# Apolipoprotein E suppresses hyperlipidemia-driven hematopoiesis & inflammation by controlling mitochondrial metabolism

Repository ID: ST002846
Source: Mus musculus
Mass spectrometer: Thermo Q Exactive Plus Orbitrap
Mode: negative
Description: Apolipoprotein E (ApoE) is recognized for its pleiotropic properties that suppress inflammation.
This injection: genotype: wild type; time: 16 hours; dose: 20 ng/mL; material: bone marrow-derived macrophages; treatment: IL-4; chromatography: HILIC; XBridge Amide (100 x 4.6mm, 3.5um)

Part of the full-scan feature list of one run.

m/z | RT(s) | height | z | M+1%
286.912 | 750 | 6.4e5 | - | -
334.126 | 750 | 4.9e5 | 1 | 15
635.126 | 750 | 1.5e5 | - | -
117.929 | 750 | 1.1e5 | - | -
154.997 | 750 | 6.5e4 | - | -
203.067 | 750 | 5.6e4 | - | -
163.025 | 751 | 8.9e5 | - | -
147.030 | 751 | 8.7e5 | - | -
247.046 | 751 | 6.9e5 | - | -
112.041 | 751 | 5.4e5 | - | -
259.046 | 751 | 5.2e5 | - | -
168.991 | 751 | 4.9e5 | - | -
245.030 | 751 | 4.9e5 | - | -
190.018 | 751 | 3.9e5 | - | -
187.025 | 751 | 3.7e5 | - | -
201.041 | 751 | 3.4e5 | - | -
261.062 | 751 | 3.3e5 | - | -
145.014 | 751 | 3.3e5 | - | -
175.061 | 751 | 3.2e5 | - | -
195.906 | 751 | 2.7e5 | - | -
235.046 | 751 | 2.6e5 | - | -
273.038 | 751 | 2.6e5 | - | -
217.072 | 751 | 2.0e5 | - | -
245.067 | 751 | 2.0e5 | - | -
247.082 | 751 | 1.9e5 | - | -
174.947 | 751 | 1.8e5 | - | -
282.948 | 751 | 1.7e5 | - | -
78.959 | 751 | 1.6e5 | - | -
298.922 | 751 | 1.1e5 | - | -
272.883 | 751 | 1.1e5 | - | -
125.025 | 751 | 9.3e4 | - | -
229.012 | 751 | 9.2e4 | - | -
308.099 | 751 | 6.6e4 | - | -
132.957 | 751 | 6.1e4 | - | -
176.901 | 751 | 5.5e4 | - | -
135.945 | 751 | 4.9e4 | - | -
136.892 | 753 | 1.1e6 | - | -
200.945 | 753 | 8.4e5 | - | -
270.926 | 753 | 5.8e5 | - | -
135.895 | 753 | 4.3e5 | - | -
